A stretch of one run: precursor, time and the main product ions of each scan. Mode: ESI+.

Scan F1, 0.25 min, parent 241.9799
moz: 108.961; height: 57 | moz: 131.977; height: 41 | moz: 143.955; height: 39 | moz: 145.070; height: 40 | moz: 194.023; height: 49 | moz: 198.939; height: 100 | moz: 203.055; height: 65 | moz: 214.170; height: 38 | moz: 239.984; height: 41 | moz: 240.029; height: 42.

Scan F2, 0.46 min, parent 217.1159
moz: 104.011; height: 97 | moz: 106.864; height: 81 | moz: 112.037; height: 86 | moz: 128.987; height: 79 | moz: 130.002; height: 79 | moz: 150.026; height: 100 | moz: 160.132; height: 91 | moz: 174.993; height: 81 | moz: 176.114; height: 83 | moz: 202.765; height: 86.

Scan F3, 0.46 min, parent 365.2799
moz: 98.094; height: 56 | moz: 141.046; height: 56 | moz: 142.126; height: 52 | moz: 160.134; height: 100 | moz: 176.089; height: 60 | moz: 189.043; height: 58 | moz: 225.104; height: 52 | moz: 232.152; height: 59 | moz: 252.096; height: 52 | moz: 269.020; height: 56.

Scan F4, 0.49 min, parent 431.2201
moz: 144.083; height: 16 | moz: 188.084; height: 18 | moz: 226.068; height: 100 | moz: 227.064; height: 14 | moz: 227.911; height: 14 | moz: 228.120; height: 67 | moz: 229.121; height: 26 | moz: 229.151; height: 29 | moz: 356.219; height: 15 | moz: 429.229; height: 17.

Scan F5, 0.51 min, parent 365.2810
moz: 100.077; height: 47 | moz: 129.102; height: 39 | moz: 183.066; height: 34 | moz: 188.092; height: 37 | moz: 189.169; height: 35 | moz: 204.085; height: 34 | moz: 232.156; height: 100 | moz: 235.108; height: 49 | moz: 269.001; height: 33 | moz: 332.118; height: 35.

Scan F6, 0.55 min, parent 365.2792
moz: 103.102; height: 55 | moz: 120.080; height: 41 | moz: 122.899; height: 52 | moz: 142.127; height: 40 | moz: 151.005; height: 45 | moz: 160.128; height: 100 | moz: 232.154; height: 98 | moz: 247.970; height: 44 | moz: 258.011; height: 44 | moz: 304.203; height: 49.

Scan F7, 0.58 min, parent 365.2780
moz: 131.069; height: 36 | moz: 148.058; height: 27 | moz: 160.134; height: 100 | moz: 188.067; height: 79 | moz: 232.129; height: 46 | moz: 232.150; height: 52 | moz: 261.034; height: 29 | moz: 273.066; height: 27 | moz: 332.114; height: 31 | moz: 352.720; height: 31.

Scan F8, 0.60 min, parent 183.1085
moz: 96.043; height: 50 | moz: 110.064; height: 64 | moz: 115.021; height: 54 | moz: 119.010; height: 61 | moz: 125.093; height: 50 | moz: 136.075; height: 53 | moz: 140.024; height: 56 | moz: 141.957; height: 100 | moz: 151.037; height: 63 | moz: 165.029; height: 72.

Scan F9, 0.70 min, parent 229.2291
moz: 128.951; height: 77 | moz: 140.006; height: 70 | moz: 151.990; height: 67 | moz: 154.976; height: 84 | moz: 183.116; height: 75 | moz: 184.123; height: 66 | moz: 186.956; height: 80 | moz: 189.955; height: 86 | moz: 190.969; height: 89 | moz: 213.159; height: 100.

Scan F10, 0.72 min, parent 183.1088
moz: 84.076; height: 80 | moz: 100.927; height: 68 | moz: 123.041; height: 68 | moz: 125.022; height: 65 | moz: 131.000; height: 49 | moz: 141.954; height: 100 | moz: 148.958; height: 97 | moz: 154.964; height: 65 | moz: 165.055; height: 57 | moz: 181.084; height: 75.

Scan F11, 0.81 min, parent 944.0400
moz: 154.063; height: 83 | moz: 660.997; height: 92 | moz: 674.058; height: 100 | moz: 727.747; height: 98 | moz: 795.455; height: 92 | moz: 809.186; height: 94 | moz: 838.431; height: 96 | moz: 853.440; height: 87 | moz: 866.724; height: 98 | moz: 899.869; height: 96.

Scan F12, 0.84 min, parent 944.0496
moz: 269.056; height: 60 | moz: 311.113; height: 72 | moz: 615.050; height: 56 | moz: 687.486; height: 61 | moz: 690.035; height: 53 | moz: 822.517; height: 77 | moz: 822.820; height: 100 | moz: 825.076; height: 63 | moz: 843.990; height: 49 | moz: 906.490; height: 53.

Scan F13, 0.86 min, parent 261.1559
moz: 133.106; height: 61 | moz: 148.044; height: 54 | moz: 168.974; height: 46 | moz: 194.122; height: 66 | moz: 199.067; height: 47 | moz: 200.124; height: 57 | moz: 217.088; height: 46 | moz: 237.001; height: 77 | moz: 244.117; height: 100 | moz: 245.106; height: 56.

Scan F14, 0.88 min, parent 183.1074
moz: 94.890; height: 72 | moz: 124.051; height: 72 | moz: 125.049; height: 57 | moz: 128.983; height: 53 | moz: 140.048; height: 62 | moz: 141.955; height: 62 | moz: 152.039; height: 70 | moz: 159.078; height: 58 | moz: 161.899; height: 60 | moz: 181.081; height: 100.

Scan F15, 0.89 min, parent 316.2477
moz: 102.090; height: 67 | moz: 124.984; height: 100 | moz: 150.062; height: 82 | moz: 183.098; height: 87 | moz: 214.265; height: 75 | moz: 225.032; height: 70 | moz: 227.001; height: 87 | moz: 235.236; height: 75 | moz: 244.959; height: 80 | moz: 257.931; height: 75.

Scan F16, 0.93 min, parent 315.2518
moz: 102.092; height: 91 | moz: 126.896; height: 91 | moz: 142.050; height: 59 | moz: 167.951; height: 91 | moz: 182.969; height: 59 | moz: 197.095; height: 87 | moz: 203.029; height: 82 | moz: 221.035; height: 100 | moz: 228.019; height: 79 | moz: 239.030; height: 77.

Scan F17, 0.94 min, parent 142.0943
moz: 98.955; height: 57 | moz: 123.963; height: 46 | moz: 124.034; height: 33 | moz: 124.109; height: 43 | moz: 125.097; height: 100 | moz: 126.103; height: 38 | moz: 139.987; height: 32.

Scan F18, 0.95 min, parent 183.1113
moz: 79.878; height: 73 | moz: 86.923; height: 73 | moz: 115.000; height: 80 | moz: 120.109; height: 68 | moz: 135.090; height: 100 | moz: 137.017; height: 63 | moz: 142.963; height: 81 | moz: 163.145; height: 78 | moz: 181.103; height: 80 | moz: 181.170; height: 58.

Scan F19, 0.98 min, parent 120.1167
moz: 105.069; height: 43 | moz: 107.020; height: 38 | moz: 118.087; height: 100.

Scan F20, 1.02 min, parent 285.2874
moz: 137.059; height: 62 | moz: 159.136; height: 59 | moz: 195.119; height: 59 | moz: 228.046; height: 58 | moz: 243.016; height: 84 | moz: 253.219; height: 100 | moz: 269.056; height: 72 | moz: 278.135; height: 62 | moz: 283.142; height: 65 | moz: 283.190; height: 72.

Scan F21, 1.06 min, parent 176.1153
moz: 129.120; height: 89 | moz: 130.117; height: 84 | moz: 135.019; height: 75 | moz: 141.086; height: 77 | moz: 157.896; height: 86 | moz: 158.117; height: 100 | moz: 158.965; height: 75 | moz: 159.077; height: 89 | moz: 174.075; height: 81 | moz: 174.109; height: 81.

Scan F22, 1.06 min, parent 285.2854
moz: 107.082; height: 34 | moz: 145.894; height: 35 | moz: 163.870; height: 34 | moz: 164.981; height: 39 | moz: 171.983; height: 29 | moz: 195.036; height: 54 | moz: 210.936; height: 35 | moz: 283.182; height: 33 | moz: 283.267; height: 37 | moz: 285.282; height: 100.

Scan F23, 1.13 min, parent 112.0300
moz: 93.075; height: 100 | moz: 97.066; height: 72 | moz: 97.954; height: 52.

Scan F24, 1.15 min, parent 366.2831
moz: 131.070; height: 72 | moz: 143.124; height: 89 | moz: 145.018; height: 80 | moz: 152.976; height: 74 | moz: 160.129; height: 91 | moz: 174.001; height: 89 | moz: 185.107; height: 100 | moz: 231.994; height: 81 | moz: 232.148; height: 76 | moz: 258.005; height: 76.

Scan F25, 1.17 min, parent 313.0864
moz: 109.102; height: 60 | moz: 128.958; height: 63 | moz: 161.090; height: 54 | moz: 175.008; height: 59 | moz: 197.081; height: 62 | moz: 245.311; height: 59 | moz: 251.086; height: 56 | moz: 311.050; height: 54 | moz: 311.117; height: 55 | moz: 311.157; height: 100.

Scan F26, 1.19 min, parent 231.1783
moz: 107.951; height: 62 | moz: 142.981; height: 56 | moz: 147.077; height: 54 | moz: 158.118; height: 54 | moz: 181.095; height: 59 | moz: 183.115; height: 95 | moz: 210.125; height: 62 | moz: 216.133; height: 54 | moz: 229.118; height: 100 | moz: 229.152; height: 85.

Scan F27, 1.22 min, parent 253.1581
moz: 112.025; height: 100 | moz: 130.995; height: 39 | moz: 171.136; height: 48 | moz: 232.959; height: 41 | moz: 235.970; height: 46 | moz: 236.211; height: 42 | moz: 237.215; height: 49 | moz: 239.150; height: 52 | moz: 251.125; height: 53 | moz: 251.159; height: 58.

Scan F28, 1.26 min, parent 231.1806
moz: 105.033; height: 53 | moz: 113.958; height: 51 | moz: 128.952; height: 66 | moz: 129.949; height: 59 | moz: 142.960; height: 56 | moz: 164.978; height: 74 | moz: 212.987; height: 55 | moz: 229.017; height: 55 | moz: 229.084; height: 100 | moz: 229.150; height: 54.

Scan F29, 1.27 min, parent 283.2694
moz: 101.057; height: 59 | moz: 115.951; height: 66 | moz: 129.007; height: 59 | moz: 143.105; height: 68 | moz: 149.131; height: 76 | moz: 200.042; height: 59 | moz: 243.246; height: 63 | moz: 253.134; height: 63 | moz: 265.250; height: 100 | moz: 281.113; height: 58.

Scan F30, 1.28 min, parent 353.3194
moz: 91.064; height: 40 | moz: 160.134; height: 52 | moz: 183.101; height: 34 | moz: 189.002; height: 31 | moz: 251.004; height: 32 | moz: 267.056; height: 35 | moz: 285.118; height: 37 | moz: 293.026; height: 36 | moz: 300.958; height: 36 | moz: 351.286; height: 100.

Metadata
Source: Homo sapiens
Mass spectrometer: maXis
Study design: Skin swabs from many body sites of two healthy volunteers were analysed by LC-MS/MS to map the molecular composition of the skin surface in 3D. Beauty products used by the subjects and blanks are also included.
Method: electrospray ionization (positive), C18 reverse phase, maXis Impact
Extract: ethanol-water (1:1)
Clinical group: healthy
Material: skin swab
Data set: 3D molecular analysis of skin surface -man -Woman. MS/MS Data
